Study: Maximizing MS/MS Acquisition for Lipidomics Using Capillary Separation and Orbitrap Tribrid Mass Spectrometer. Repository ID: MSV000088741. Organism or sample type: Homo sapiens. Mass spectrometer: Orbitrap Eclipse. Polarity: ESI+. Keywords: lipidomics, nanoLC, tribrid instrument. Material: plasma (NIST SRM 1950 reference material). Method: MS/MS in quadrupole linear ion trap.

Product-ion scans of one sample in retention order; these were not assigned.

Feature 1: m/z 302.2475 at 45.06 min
54.9920:7 56.9620:7 71.0030:6 98.9761:100 102.1050:18 105.0220:4 107.0900:4 109.1300:5 141.1111:10 163.0221:7 202.0750:7 212.0910:4 213.0260:11 284.1161:6

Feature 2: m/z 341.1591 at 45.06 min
54.9061:13 56.9820:16 71.0600:8 72.9910:89 74.9800:4 81.0190:5 85.0140:13 91.0100:100 95.0780:10 99.0390:82 109.0800:5 123.0901:5 323.2401:5 325.0010:36

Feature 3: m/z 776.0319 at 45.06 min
386.8520:21 401.7040:21 428.9351:68 470.8300:57 485.9230:20 512.9750:100 516.8370:69 527.7120:20 544.8541:51 554.9100:49 581.0020:78 593.8870:28 607.9480:20 718.0001:79

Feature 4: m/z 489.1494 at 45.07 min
74.0301:36 75.0211:14 90.9920:20 104.9950:100 119.0310:22 120.1601:16 123.1391:62 312.9710:16 328.1990:26 411.1220:71 418.3660:15 419.1391:40 429.2381:13 471.4871:25

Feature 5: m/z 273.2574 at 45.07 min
56.9651:40 80.9720:45 95.1160:74 104.9670:37 106.9810:28 109.1090:42 119.0621:32 133.1521:45 147.1250:52 161.0630:73 163.0880:61 199.0951:40 203.1431:36 255.2480:100

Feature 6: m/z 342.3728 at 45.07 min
56.9260:100 71.0351:21 72.9640:14 74.0270:29 81.0320:11 85.0670:24 88.0050:13 91.0381:28 99.0040:66 100.0690:15 111.0280:14 165.9930:13 268.2491:13 324.2881:17

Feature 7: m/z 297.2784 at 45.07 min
54.9070:19 56.9821:27 69.0760:11 71.0180:12 72.9921:25 81.0650:12 91.0670:25 93.0950:10 97.0111:16 225.0020:30 225.9960:16 226.9550:100 228.9410:13 283.0180:14

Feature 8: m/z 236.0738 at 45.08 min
55.9950:15 56.9751:45 57.9381:13 74.0050:7 76.9790:15 95.0461:38 102.1120:16 104.1050:17 105.0660:11 140.9470:54 179.0800:16 180.0600:43 218.7760:17 219.1351:100

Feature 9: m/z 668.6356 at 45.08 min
82.9900:6 95.0281:7 109.0500:9 123.0700:8 135.0471:12 147.0330:12 148.1080:8 160.9590:11 175.1221:10 215.1881:7 243.2530:10 369.4141:62 370.4231:100 371.4280:7

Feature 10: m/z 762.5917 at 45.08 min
86.0880:5 184.0181:100 185.0681:31 186.0661:11

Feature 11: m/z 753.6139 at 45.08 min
86.0281:2 183.9601:100 185.0840:27 186.0880:9 570.5760:6

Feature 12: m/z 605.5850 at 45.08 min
69.0120:57 71.0111:53 81.0591:60 83.0470:67 85.0821:39 95.1050:100 109.0780:62 111.1390:31 121.0750:38 135.0890:37 265.2711:65 299.2921:37 346.3191:46 570.5950:35

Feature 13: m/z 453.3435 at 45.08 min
83.0031:8 95.1221:11 100.0080:8 123.0350:10 169.1880:7 209.1361:36 210.0721:27 226.0510:7 256.7460:8 307.2620:8 336.2501:20 389.9550:7 417.2451:8 435.2801:100

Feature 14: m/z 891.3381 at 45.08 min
189.1740:17 314.2161:100 353.8291:14 395.9050:16 401.1460:14 503.7520:13 504.3050:19 623.6030:19 717.8730:13 747.1670:14 801.6120:18 806.5181:25 859.5731:20 861.0660:21

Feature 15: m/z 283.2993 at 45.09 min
54.9310:11 57.0340:4 68.9770:3 71.0201:2 83.0670:3 88.0011:34 97.0701:2 141.9810:100

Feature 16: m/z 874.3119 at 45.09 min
81.0500:6 95.0860:9 97.1211:5 123.1010:7 136.9600:5 184.0271:10 239.1080:4 263.2861:6 314.3231:100 523.0101:4 575.4800:61 577.5450:35 601.5900:44 816.1661:4

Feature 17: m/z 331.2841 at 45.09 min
54.9360:11 66.9570:9 69.0740:12 70.9730:15 84.9900:8 90.9141:11 95.0311:16 98.9980:100 108.0140:11 109.0390:12 111.0600:9 257.2171:10 271.1050:9 313.2080:27

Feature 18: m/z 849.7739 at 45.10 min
81.0760:9 95.1291:8 97.1330:9 184.1220:8 549.4691:29 550.4760:49 551.4700:9 552.5490:18 552.9130:10 575.5770:26 576.5660:100 577.4800:18 578.5681:43 604.5390:12

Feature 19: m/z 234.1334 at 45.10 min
54.9430:15 57.0311:9 71.0310:8 82.9701:19 89.0670:9 93.0060:10 101.0210:21 111.1060:54 128.9981:8 155.0641:80 173.0530:100 178.0030:9 199.1271:12 217.1611:95

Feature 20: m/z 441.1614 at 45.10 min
88.0410:6 97.1081:7 99.1070:100 111.0260:6 158.9700:14 180.9950:6 265.2021:11 352.1110:44 354.6801:6 356.7010:58 370.2961:10 370.6650:19 381.3570:20 398.8980:11

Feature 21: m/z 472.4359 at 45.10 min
74.0571:10 102.0441:100 202.0521:13 203.1891:10 231.2000:52 356.6860:29 357.1041:13 359.8640:10 360.8221:9 374.9510:11 384.6680:21 412.4311:8 420.8470:18 430.3690:10

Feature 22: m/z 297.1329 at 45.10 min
55.0150:12 56.9790:21 72.9400:19 80.9591:10 91.0770:20 93.1020:10 97.0090:9 111.1440:10 225.0291:34 226.1100:17 227.0511:100 229.1160:15 281.0390:10 283.0310:11

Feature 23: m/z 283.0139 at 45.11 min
54.9281:11 56.9041:5 69.0920:4 71.0290:3 83.0820:4 88.0831:33 142.0591:100 211.1180:2 269.0381:2

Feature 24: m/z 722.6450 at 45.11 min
74.0211:100 86.0380:2 87.9580:3 147.0560:3 176.9800:3 489.5330:2 495.8741:3 511.1260:3 551.4820:3 576.4110:4 586.4110:2 598.4630:16 663.4960:4 694.6141:2

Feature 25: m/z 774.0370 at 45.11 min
148.9811:42 167.0310:50 168.1391:27 184.1330:60 221.0460:100 225.0201:57 239.1501:49 240.0860:45 295.0280:40 299.0020:66 300.0670:44 507.8180:40 508.1770:26 540.0781:27

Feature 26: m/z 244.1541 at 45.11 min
54.9240:76 57.0391:12 70.9070:5 72.9610:20 83.0050:100 103.0100:5 110.0720:4 123.0161:7 141.9650:7 159.9400:14 162.1100:5 188.0161:15 216.0690:16 226.1060:6

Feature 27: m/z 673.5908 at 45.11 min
305.1830:27 354.9530:33 369.2480:23 382.8710:85 384.8600:15 397.9450:16 398.8330:23 424.7630:43 426.7640:16 467.0301:92 481.7010:20 508.9620:100 523.9240:62 551.0530:98

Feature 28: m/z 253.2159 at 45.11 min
54.9700:29 57.0610:48 69.0220:37 81.0370:35 85.0810:38 95.0320:40 97.0721:31 99.0260:90 109.1340:39 123.0490:34 140.9950:78 151.0311:29 197.1190:100 225.1660:27

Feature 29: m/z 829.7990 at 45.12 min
70.9940:3 81.0590:3 83.0780:2 85.0100:2 109.0060:4 111.1320:2 184.1030:12 225.1700:10 272.1600:3 299.0900:3 523.6290:29 524.5341:2 570.6390:100 646.5880:3

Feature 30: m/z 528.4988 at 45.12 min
102.1311:100 103.0660:19 160.9701:2 184.0580:93 257.7830:3 283.9711:2 312.8990:3 346.4041:3 375.4420:3 403.1960:3 404.1071:3 429.4800:3 511.4011:19
